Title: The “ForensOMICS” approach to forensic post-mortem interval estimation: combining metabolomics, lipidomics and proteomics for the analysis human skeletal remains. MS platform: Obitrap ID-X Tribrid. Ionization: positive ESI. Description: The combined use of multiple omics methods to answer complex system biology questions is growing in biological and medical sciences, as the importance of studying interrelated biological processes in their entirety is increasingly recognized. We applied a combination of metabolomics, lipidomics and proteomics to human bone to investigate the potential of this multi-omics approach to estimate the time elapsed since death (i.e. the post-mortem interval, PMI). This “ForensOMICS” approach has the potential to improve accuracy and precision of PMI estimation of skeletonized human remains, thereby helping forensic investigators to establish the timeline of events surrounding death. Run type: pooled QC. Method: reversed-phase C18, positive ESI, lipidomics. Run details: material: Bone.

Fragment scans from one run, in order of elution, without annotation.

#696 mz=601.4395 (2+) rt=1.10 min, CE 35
# m/e	Abund
133.086	100
134.089	15
173.455	28
173.465	33
177.112	66
221.138	30
313.311	13
877.666	12
921.694	12
1009.739	13

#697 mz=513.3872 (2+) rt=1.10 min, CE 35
# m/e	Abund
133.086	92
155.099	11
173.461	100
177.112	54
199.125	16
221.138	24
283.175	14
313.310	15
393.249	12
635.387	12

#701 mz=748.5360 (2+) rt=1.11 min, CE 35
# m/e	Abund
133.086	35
173.455	87
173.465	100
605.269	90
605.330	44
750.537	23
965.541	21
1173.796	21
1305.880	22
1453.934	24

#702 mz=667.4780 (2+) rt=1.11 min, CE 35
# m/e	Abund
133.086	100
173.454	23
173.464	49
177.112	46
221.138	18
313.309	15
828.518	8
1008.735	11
1096.783	8
1254.647	8

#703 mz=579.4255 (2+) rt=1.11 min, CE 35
# m/e	Abund
133.086	100
173.455	36
173.465	32
177.112	48
199.125	11
221.138	22
313.310	16
696.437	11
828.515	14
921.690	13

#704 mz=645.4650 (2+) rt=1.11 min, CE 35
# m/e	Abund
133.086	100
173.462	77
177.112	43
199.125	13
221.138	26
313.310	11
357.335	12
695.533	10
785.484	14
917.562	10

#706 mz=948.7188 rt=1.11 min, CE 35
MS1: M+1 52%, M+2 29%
# m/e	Abund
101.940	16
101.944	23
115.112	21
129.152	33
133.086	100
181.872	31
385.110	32

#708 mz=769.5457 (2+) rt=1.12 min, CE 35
# m/e	Abund
133.086	100
173.453	10
173.462	45
177.112	44
221.138	36
243.151	14
341.341	12
761.531	10
769.545	17
1389.982	12

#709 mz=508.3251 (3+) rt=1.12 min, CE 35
# m/e	Abund
133.086	96
173.454	32
173.463	88
177.112	61
199.124	25
221.138	34
243.150	18
326.001	13
384.326	13
491.430	100

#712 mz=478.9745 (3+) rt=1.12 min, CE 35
# m/e	Abund
133.086	52
147.349	21
147.359	42
147.370	23
147.380	17
173.460	100
177.112	33
221.138	18
406.922	16
1047.727	16

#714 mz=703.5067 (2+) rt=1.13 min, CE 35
# m/e	Abund
133.086	87
173.462	100
177.112	52
199.125	13
221.138	23
243.151	13
265.165	15
341.340	14
686.516	14
694.294	12

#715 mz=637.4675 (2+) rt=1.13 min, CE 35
# m/e	Abund
117.091	15
133.086	82
173.453	23
173.463	100
177.112	43
221.138	22
372.232	13
740.457	14
811.493	12
1125.817	16

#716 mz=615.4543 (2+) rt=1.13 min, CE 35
# m/e	Abund
133.086	95
172.867	14
173.456	100
173.466	55
177.112	53
189.623	13
221.138	22
256.545	13
438.796	14
598.461	17

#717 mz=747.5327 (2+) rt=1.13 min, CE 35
# m/e	Abund
133.086	69
173.459	100
177.112	27
221.138	12
241.538	10
476.526	10
528.553	10
628.477	10
723.664	12
1180.658	11

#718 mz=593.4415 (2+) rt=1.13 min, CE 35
# m/e	Abund
133.086	52
173.459	100
177.112	39
221.138	14
244.834	8
335.565	9
450.275	11
482.798	9
696.435	10
749.596	10

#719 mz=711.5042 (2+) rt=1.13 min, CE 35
# m/e	Abund
133.086	100
147.344	24
147.353	42
147.363	41
147.373	21
173.454	29
173.464	79
177.112	47
221.138	25
670.426	18

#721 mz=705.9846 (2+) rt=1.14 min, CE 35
# m/e	Abund
133.086	24
173.457	100
173.466	38
464.744	12
625.566	12
695.389	12
885.781	12
921.526	17
923.959	12
1365.896	26

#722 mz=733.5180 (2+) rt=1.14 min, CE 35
# m/e	Abund
131.070	10
133.086	100
134.089	10
173.454	18
173.464	41
177.112	37
199.125	9
221.138	26
353.216	10
1141.821	12

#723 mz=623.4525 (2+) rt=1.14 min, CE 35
# m/e	Abund
117.091	15
133.086	100
173.463	41
177.112	54
221.138	23
221.640	14
309.190	10
313.310	11
697.439	9
1053.767	9

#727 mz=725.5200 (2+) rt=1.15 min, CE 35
# m/e	Abund
133.086	100
173.462	36
177.112	42
199.125	10
221.138	27
265.165	9
309.190	9
341.341	15
717.507	9
725.517	13

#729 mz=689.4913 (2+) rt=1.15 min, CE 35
# m/e	Abund
133.086	86
134.089	13
173.457	100
173.466	22
177.112	42
178.115	15
221.138	22
418.879	11
690.999	12
691.457	18

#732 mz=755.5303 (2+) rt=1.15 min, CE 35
# m/e	Abund
133.086	100
173.457	54
173.467	13
177.112	27
199.126	11
221.138	21
243.653	10
350.478	8
747.517	16
842.125	8

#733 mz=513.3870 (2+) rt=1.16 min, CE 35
# m/e	Abund
133.086	100
173.455	15
173.464	21
177.112	44
199.125	18
221.138	23
327.201	29
328.204	25
384.236	17
496.393	14

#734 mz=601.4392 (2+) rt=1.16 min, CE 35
# m/e	Abund
117.091	19
133.086	100
134.089	20
173.457	34
173.466	16
177.112	53
199.626	12
221.138	28
313.310	13
357.336	11

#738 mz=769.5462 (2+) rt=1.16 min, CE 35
# m/e	Abund
133.086	100
173.459	50
175.096	11
177.112	46
221.138	27
309.191	11
341.341	17
385.368	13
761.529	11
769.544	22

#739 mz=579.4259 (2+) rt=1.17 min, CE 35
# m/e	Abund
117.091	18
133.086	100
173.456	32
173.465	22
177.112	48
221.138	21
243.151	9
357.337	10
450.275	10
784.490	10

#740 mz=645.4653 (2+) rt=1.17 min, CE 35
# m/e	Abund
131.070	9
133.086	100
173.457	39
173.466	11
177.112	52
221.138	28
283.175	10
313.309	14
637.956	9
1009.738	10

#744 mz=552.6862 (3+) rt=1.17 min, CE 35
# m/e	Abund
173.456	100
173.465	82
177.112	83
199.125	34
221.138	44
266.165	19
283.176	39
292.083	16
535.457	94
781.629	20

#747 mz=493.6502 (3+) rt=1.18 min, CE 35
# m/e	Abund
133.085	49
173.461	100
177.112	56
221.138	24
353.217	16
553.024	15
623.867	15
651.345	16
808.726	17
1475.203	17

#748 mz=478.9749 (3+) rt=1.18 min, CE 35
# m/e	Abund
133.086	77
147.351	41
147.361	44
147.372	22
155.099	27
173.458	100
177.112	40
199.124	27
221.138	30
1383.597	18

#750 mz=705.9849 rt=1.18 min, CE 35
# m/e	Abund
86.100	26
86.899	28
89.060	100
133.087	69
170.990	27
177.113	52
183.072	25
187.992	28
269.754	25
624.878	27

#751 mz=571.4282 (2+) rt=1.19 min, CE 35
# m/e	Abund
133.086	100
164.920	30
173.454	36
173.464	83
177.112	44
221.138	24
232.908	26
368.822	27
390.813	29
555.436	30

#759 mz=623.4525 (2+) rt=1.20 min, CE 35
# m/e	Abund
117.091	11
133.086	100
134.089	16
173.460	73
177.112	48
199.125	12
221.138	32
313.309	11
357.337	13
856.519	11

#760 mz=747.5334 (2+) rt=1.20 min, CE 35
# m/e	Abund
133.086	100
147.350	17
147.360	36
173.459	63
177.112	45
199.125	17
221.138	22
749.039	13
749.540	19
1214.878	15

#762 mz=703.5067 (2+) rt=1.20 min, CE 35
# m/e	Abund
133.086	89
169.479	16
173.455	83
173.464	100
177.112	43
179.479	15
275.155	15
290.771	15
418.839	16
1386.828	18

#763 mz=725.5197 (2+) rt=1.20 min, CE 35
# m/e	Abund
133.086	68
173.453	13
173.462	100
177.112	27
199.125	12
221.138	21
221.639	11
397.245	11
717.514	11
725.517	12

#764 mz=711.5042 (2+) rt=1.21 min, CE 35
# m/e	Abund
133.086	90
173.456	100
173.466	50
177.112	25
223.164	13
263.078	12
279.718	15
291.609	20
397.710	19
1030.650	19

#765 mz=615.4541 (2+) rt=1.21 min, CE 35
# m/e	Abund
133.086	40
173.453	14
173.463	100
177.112	20
462.197	11
642.436	10
667.415	10
839.189	11
944.937	9
1073.964	10

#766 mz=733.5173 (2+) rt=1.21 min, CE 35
# m/e	Abund
133.085	100
173.455	46
173.464	83
177.112	55
221.137	23
291.256	14
301.636	13
313.308	13
968.694	13
968.804	13

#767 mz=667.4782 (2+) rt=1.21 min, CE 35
# m/e	Abund
133.086	100
147.342	20
147.353	21
147.361	32
147.372	17
173.458	83
177.112	49
221.138	34
357.335	21
1140.817	20

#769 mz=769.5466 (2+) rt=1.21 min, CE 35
# m/e	Abund
133.086	100
173.462	22
177.112	46
199.125	8
221.138	23
283.175	8
341.341	15
385.368	11
761.534	9
769.544	18

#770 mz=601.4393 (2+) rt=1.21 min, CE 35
# m/e	Abund
117.091	16
133.086	100
134.089	17
173.458	68
173.466	11
177.112	41
221.138	29
221.640	12
243.151	16
1009.734	11

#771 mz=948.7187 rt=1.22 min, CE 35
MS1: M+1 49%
# m/e	Abund
104.868	30
116.138	28
133.086	100
186.177	35
244.181	40
345.255	48
479.551	43
869.121	45
932.690	86

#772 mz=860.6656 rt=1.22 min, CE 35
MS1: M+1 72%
# m/e	Abund
133.086	100
134.089	28
177.112	80
221.138	29
341.370	28
451.482	28
547.721	27
725.692	30
826.570	27
844.643	30

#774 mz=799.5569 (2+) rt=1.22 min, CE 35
# m/e	Abund
133.086	100
173.463	80
177.112	45
221.138	28
229.652	11
265.164	14
313.310	26
799.553	14
916.560	13
1137.699	13

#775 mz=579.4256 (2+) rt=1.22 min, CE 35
# m/e	Abund
133.086	100
173.456	40
173.465	29
177.112	49
221.138	30
313.311	13
357.336	12
696.433	10
740.463	16
964.711	13

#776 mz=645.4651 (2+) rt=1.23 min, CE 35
# m/e	Abund
117.091	13
133.086	65
134.089	8
173.457	100
173.466	43
177.112	38
178.116	8
326.217	8
629.228	9
753.391	8

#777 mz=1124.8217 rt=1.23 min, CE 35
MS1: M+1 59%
# m/e	Abund
133.086	100
137.014	22
177.112	33
329.783	30
432.312	30
511.893	37
608.127	49
748.286	34
950.846	36
1119.716	36

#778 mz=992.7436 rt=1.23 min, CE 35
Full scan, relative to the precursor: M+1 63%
# m/e	Abund
116.127	28
133.086	100
150.184	27
177.112	42
195.131	32
244.173	34
244.883	36
273.856	34
356.200	32
866.197	38

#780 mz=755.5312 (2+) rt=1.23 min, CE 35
# m/e	Abund
133.086	97
134.089	14
173.454	35
173.463	100
177.112	49
221.138	26
283.176	15
313.310	11
1141.819	17
1185.842	11

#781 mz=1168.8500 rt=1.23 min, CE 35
# m/e	Abund
117.091	42
133.086	100
263.874	44
430.998	47
666.587	49
703.823	49
932.227	50
994.376	47
1012.824	42
1051.849	53

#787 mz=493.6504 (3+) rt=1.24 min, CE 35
# m/e	Abund
133.086	77
173.458	100
177.112	19
220.934	17
221.139	25
330.429	13
391.435	13
630.730	13
947.899	14
1143.272	13

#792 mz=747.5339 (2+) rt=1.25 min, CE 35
# m/e	Abund
133.086	100
173.462	62
177.112	60
221.138	20
265.164	11
341.342	20
353.217	13
730.537	12
733.359	17
1168.849	12

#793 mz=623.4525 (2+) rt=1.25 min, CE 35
# m/e	Abund
117.091	13
133.086	100
134.089	13
173.458	54
173.467	10
177.112	54
221.138	26
221.639	13
313.310	12
353.217	10

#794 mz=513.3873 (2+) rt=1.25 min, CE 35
# m/e	Abund
133.086	100
173.458	35
177.112	46
199.125	16
221.138	25
283.175	12
327.201	33
328.204	29
384.236	21
496.393	19

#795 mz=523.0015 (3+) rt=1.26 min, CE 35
# m/e	Abund
133.086	53
173.458	100
173.467	13
177.112	28
199.125	15
221.138	16
268.127	8
281.475	7
405.362	9
1535.944	8

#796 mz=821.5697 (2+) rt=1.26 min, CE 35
# m/e	Abund
147.350	20
147.358	53
147.368	27
147.379	23
173.458	100
177.112	52
221.138	26
231.559	20
358.340	20
783.537	18

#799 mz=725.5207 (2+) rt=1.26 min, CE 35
# m/e	Abund
133.086	100
134.089	14
173.458	71
177.112	40
199.125	15
221.138	24
341.341	14
385.367	9
591.866	11
717.506	11

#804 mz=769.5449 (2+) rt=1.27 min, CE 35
# m/e	Abund
133.086	56
156.926	8
173.458	100
173.467	18
177.112	30
221.138	13
283.174	11
341.341	14
521.236	9
769.551	13

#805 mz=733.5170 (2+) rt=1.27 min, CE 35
# m/e	Abund
133.086	57
173.456	100
173.465	88
177.112	18
373.015	19
479.748	17
578.352	16
612.778	19
1018.879	17
1402.400	18

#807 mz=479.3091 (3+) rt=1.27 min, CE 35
# m/e	Abund
133.086	53
173.462	100
177.112	26
199.125	10
284.745	11
338.936	10
552.609	11
705.129	10
897.615	10
919.415	12

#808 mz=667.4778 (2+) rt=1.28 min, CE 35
# m/e	Abund
133.086	26
147.337	22
147.347	22
147.357	54
147.367	29
147.376	21
173.459	100
177.112	19
1048.634	16
1186.624	20

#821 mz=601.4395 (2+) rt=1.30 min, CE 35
# m/e	Abund
117.091	16
133.086	100
134.089	11
173.454	18
173.463	54
177.112	45
178.115	13
221.138	18
283.175	11
829.513	9

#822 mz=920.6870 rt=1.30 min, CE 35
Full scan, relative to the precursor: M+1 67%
# m/e	Abund
133.086	100
177.112	55
219.123	27
255.925	28
273.299	26
493.507	26
497.487	30
498.543	27
524.659	26
894.267	34

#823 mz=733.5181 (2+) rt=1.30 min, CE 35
# m/e	Abund
131.070	15
133.086	100
173.455	53
173.464	69
177.112	42
207.638	11
221.138	29
243.151	13
283.175	11
357.337	11

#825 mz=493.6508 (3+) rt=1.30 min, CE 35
# m/e	Abund
133.086	100
147.345	22
147.355	50
147.364	33
147.375	28
173.456	82
173.465	34
177.112	58
221.138	49
914.349	22

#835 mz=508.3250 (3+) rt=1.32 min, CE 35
# m/e	Abund
133.086	86
173.458	83
173.467	21
177.112	44
199.125	20
221.138	26
239.149	20
368.224	13
491.431	100
584.836	14

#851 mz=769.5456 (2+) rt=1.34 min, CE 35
# m/e	Abund
133.086	24
173.453	22
173.463	100
479.088	10
582.226	11
649.525	10
713.547	10
916.562	10
1026.581	11
1112.879	12

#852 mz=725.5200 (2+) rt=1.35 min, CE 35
# m/e	Abund
133.086	69
173.455	88
173.465	100
177.112	50
197.277	15
276.735	16
342.345	16
634.403	16
961.706	18
1438.063	18

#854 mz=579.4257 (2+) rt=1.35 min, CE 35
# m/e	Abund
133.086	59
154.403	9
173.457	100
173.466	24
177.112	29
203.744	9
221.138	14
301.065	10
488.287	12
733.657	11

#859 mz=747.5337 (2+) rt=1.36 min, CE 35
# m/e	Abund
133.086	100
173.462	39
177.112	53
199.125	13
221.138	21
341.342	14
385.368	13
739.518	10
1168.848	9
1169.852	9

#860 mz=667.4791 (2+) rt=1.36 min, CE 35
# m/e	Abund
133.086	100
134.089	11
173.456	43
173.466	22
177.112	52
199.125	10
221.138	26
309.190	10
313.310	13
357.337	12

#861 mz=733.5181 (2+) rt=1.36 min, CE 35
# m/e	Abund
133.086	100
147.354	12
173.462	29
177.112	50
221.138	19
243.152	10
265.164	11
283.175	9
353.217	10
1049.648	9

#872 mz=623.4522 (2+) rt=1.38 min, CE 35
# m/e	Abund
117.091	10
133.086	100
134.089	19
173.455	31
173.465	37
177.112	52
199.125	12
221.138	35
313.310	14
1053.764	11

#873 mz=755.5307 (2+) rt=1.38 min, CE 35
# m/e	Abund
133.086	100
134.089	12
147.361	21
173.454	13
173.464	32
177.112	50
199.125	15
221.138	24
313.309	14
747.516	12

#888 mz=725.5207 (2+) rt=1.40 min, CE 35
# m/e	Abund
133.086	100
173.462	48
175.096	8
177.112	46
199.125	13
221.138	25
341.342	19
385.368	10
717.509	12
1080.798	9

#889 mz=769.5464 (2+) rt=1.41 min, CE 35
# m/e	Abund
133.086	100
173.457	31
177.112	46
199.125	13
221.138	28
229.651	12
341.342	13
385.368	13
761.033	11
769.547	20

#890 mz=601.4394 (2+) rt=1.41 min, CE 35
# m/e	Abund
117.091	13
131.070	13
133.086	100
134.089	17
173.457	47
173.466	16
177.112	55
221.138	28
221.640	15
313.310	11

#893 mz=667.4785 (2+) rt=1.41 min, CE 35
# m/e	Abund
133.086	62
173.460	100
177.112	25
221.138	16
283.175	9
576.948	10
669.419	16
830.942	12
1028.287	9
1177.630	10

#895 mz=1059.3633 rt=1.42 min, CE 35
# m/e	Abund
174.053	89
178.825	83
263.091	76
265.776	77
363.387	90
527.620	82
532.374	82
670.819	89
674.791	100
795.420	81

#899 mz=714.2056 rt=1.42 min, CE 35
# m/e	Abund
87.044	40
89.060	100
133.087	83
177.113	32
221.139	24
497.652	21
525.966	18
544.349	18
544.785	20
585.876	19

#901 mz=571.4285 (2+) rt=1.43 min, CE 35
# m/e	Abund
133.086	85
173.462	100
177.112	51
232.908	14
300.895	18
368.823	20
436.809	14
555.438	30
573.362	17
573.434	24

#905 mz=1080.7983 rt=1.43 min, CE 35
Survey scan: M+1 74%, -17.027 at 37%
# m/e	Abund
133.086	100
198.826	30
309.064	31
339.110	32
356.759	33
378.382	32
389.713	41
643.141	36
727.975	36
1046.195	36

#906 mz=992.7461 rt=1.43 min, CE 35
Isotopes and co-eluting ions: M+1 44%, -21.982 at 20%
# m/e	Abund
133.086	100
171.076	35
177.112	69
212.236	39
240.789	35
263.325	43
291.930	41
294.215	34
817.259	41
976.717	82

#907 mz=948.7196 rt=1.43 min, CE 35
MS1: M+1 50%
# m/e	Abund
133.086	100
221.138	17
341.341	21
351.278	16
378.041	15
413.418	16
440.506	16
617.279	18
714.453	22
932.693	21

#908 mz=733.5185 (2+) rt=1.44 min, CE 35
# m/e	Abund
133.086	100
173.456	97
173.466	55
177.112	44
221.138	21
222.141	12
229.650	11
713.755	11
735.021	21
1439.500	11

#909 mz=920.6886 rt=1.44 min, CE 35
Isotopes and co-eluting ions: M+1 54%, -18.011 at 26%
# m/e	Abund
99.887	16
133.086	100
166.041	27
177.112	48
180.159	32
212.088	32
431.666	37
437.110	35
464.506	35
678.411	37

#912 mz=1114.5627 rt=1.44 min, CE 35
# m/e	Abund
116.033	53
133.086	89
163.876	69
270.145	89
324.997	76
343.205	90
819.621	83
839.339	91
1081.341	100

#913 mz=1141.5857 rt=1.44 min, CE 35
# m/e	Abund
113.003	36
133.086	100
174.219	52
177.112	47
258.081	49
267.243	54
489.124	49
529.750	59

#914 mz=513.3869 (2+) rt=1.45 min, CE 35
# m/e	Abund
133.086	58
173.459	100
177.112	29
199.125	16
283.174	9
329.207	8
384.736	12
459.283	8
679.408	8
856.165	9

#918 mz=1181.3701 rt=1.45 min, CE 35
# m/e	Abund
117.074	46
198.077	75
226.119	69
398.160	71
704.327	73
1031.548	100
1137.550	98

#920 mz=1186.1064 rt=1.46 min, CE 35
# m/e	Abund
117.091	35
133.086	100
291.199	35
330.763	38
344.954	39
440.318	36
830.924	41
840.926	42
952.759	40
958.876	42

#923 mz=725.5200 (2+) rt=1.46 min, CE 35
# m/e	Abund
133.086	64
134.089	11
173.457	100
173.467	26
177.112	24
221.138	16
341.341	10
386.370	8
718.510	7
1371.287	9

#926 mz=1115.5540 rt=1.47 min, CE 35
# m/e	Abund
129.102	43
171.076	100
226.118	55
291.023	51
308.735	46
335.256	60
494.032	49
530.812	73
556.135	45
708.844	52

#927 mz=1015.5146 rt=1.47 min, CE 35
# m/e	Abund
169.167	63
171.076	85
218.079	79
385.834	79
395.102	69
616.477	83
691.531	78
693.801	96
717.102	100
953.154	82

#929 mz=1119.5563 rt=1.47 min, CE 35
# m/e	Abund
164.114	39
171.076	58
212.853	32
267.010	36
400.486	36
666.588	37
777.195	41
1047.762	42
1089.432	51
1119.552	100

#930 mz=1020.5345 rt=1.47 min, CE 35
# m/e	Abund
143.081	75
155.081	83
262.302	84
584.999	81
721.578	81
727.436	78
760.848	77
832.724	83
949.686	74
1020.531	100

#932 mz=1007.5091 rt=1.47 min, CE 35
# m/e	Abund
155.081	83
171.076	100
240.278	79
242.114	80
242.149	90
257.071	87
531.493	95
630.950	85
837.026	84
932.060	94

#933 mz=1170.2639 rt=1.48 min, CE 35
# m/e	Abund
117.090	30
133.086	80
143.081	47
171.076	47
177.112	44
585.629	42
753.281	39
948.207	39
1150.321	47
1170.257	100

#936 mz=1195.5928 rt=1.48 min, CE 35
# m/e	Abund
143.081	27
171.076	23
260.314	21
283.137	22
435.206	27
569.323	24
609.958	22
793.847	26
1074.854	23
1195.599	100

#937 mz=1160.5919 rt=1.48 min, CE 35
# m/e	Abund
134.172	14
155.081	18
171.076	36
204.062	17
229.165	18
336.735	16
345.188	15
619.806	16
628.697	17
1160.597	100

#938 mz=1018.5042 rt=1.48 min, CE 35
# m/e	Abund
127.086	23
133.086	26
171.076	20
259.789	20
297.098	21
306.297	24
470.022	20
554.015	24
986.231	21
1018.494	100

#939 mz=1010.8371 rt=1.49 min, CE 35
# m/e	Abund
171.076	100
263.950	79
305.972	79
326.180	80
405.743	82
491.272	84
497.515	91
900.984	89
907.015	85
935.898	91

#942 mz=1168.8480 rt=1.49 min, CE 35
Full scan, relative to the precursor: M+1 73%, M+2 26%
# m/e	Abund
117.091	32
133.086	100
155.081	37
171.077	79
177.111	41
210.873	33
737.295	41
775.870	35
896.958	48
915.594	42

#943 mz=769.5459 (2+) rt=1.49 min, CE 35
# m/e	Abund
133.085	80
173.462	100
177.112	54
221.138	25
309.190	12
341.341	13
761.533	13
769.544	13
1212.870	10
1306.111	10

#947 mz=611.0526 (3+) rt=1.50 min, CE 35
# m/e	Abund
155.099	11
173.459	100
175.096	12
177.112	71
199.124	16
221.138	39
229.651	12
243.151	17
265.164	15
353.218	13

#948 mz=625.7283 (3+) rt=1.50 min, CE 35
# m/e	Abund
173.461	100
177.112	72
199.125	27
221.138	48
283.175	13
353.216	10
666.757	11
687.689	10
1064.146	10
1564.506	10

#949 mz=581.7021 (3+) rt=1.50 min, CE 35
# m/e	Abund
173.458	100
173.467	17
177.112	70
199.125	38
221.138	75
243.151	22
265.165	21
283.175	12
353.217	19
872.549	12

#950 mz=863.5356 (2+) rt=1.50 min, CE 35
# m/e	Abund
171.076	9
173.453	14
173.462	100
177.112	30
199.124	10
221.138	14
243.152	9
1096.032	9
1158.623	8
1480.702	10

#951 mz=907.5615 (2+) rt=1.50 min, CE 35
# m/e	Abund
147.344	33
147.355	64
147.364	44
147.375	35
155.081	38
171.076	48
173.456	81
173.465	99
177.112	100
221.138	48

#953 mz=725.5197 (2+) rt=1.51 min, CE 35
# m/e	Abund
133.086	100
173.456	64
173.466	44
177.112	41
221.138	39
341.342	18
385.368	18
786.164	16
828.506	16
1169.848	16

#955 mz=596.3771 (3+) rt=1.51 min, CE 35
# m/e	Abund
173.458	100
177.112	81
199.126	22
221.139	34
579.483	76
797.771	20
1009.979	17
1231.968	17
1286.964	19
1626.653	19

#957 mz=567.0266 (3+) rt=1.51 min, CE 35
# m/e	Abund
147.354	15
147.362	23
147.372	14
155.099	19
173.456	30
173.465	29
177.112	100
199.125	31
221.138	77
243.151	26

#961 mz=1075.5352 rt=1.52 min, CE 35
# m/e	Abund
143.081	17
171.076	27
451.138	17
473.325	17
892.012	17
918.436	20
978.500	18
1026.481	18
1066.538	36
1075.545	100

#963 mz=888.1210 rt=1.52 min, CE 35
# m/e	Abund
120.080	47
127.086	78
129.102	55
133.086	100
155.081	85
171.076	64
341.183	46
439.834	44
681.355	60
723.605	43

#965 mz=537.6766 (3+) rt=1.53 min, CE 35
# m/e	Abund
146.094	12
155.099	11
173.459	100
177.112	81
199.125	23
207.638	12
221.138	67
243.151	19
283.175	18
353.217	15

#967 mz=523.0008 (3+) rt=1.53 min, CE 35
# m/e	Abund
133.086	100
134.089	10
173.455	41
173.464	68
177.112	50
199.125	29
221.138	30
243.151	11
265.164	11
283.175	9

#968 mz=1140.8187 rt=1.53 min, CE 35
# m/e	Abund
129.102	67
133.086	66
171.076	100
212.242	59
226.118	73
460.348	51
523.564	54
573.918	62
918.987	59
1110.037	68
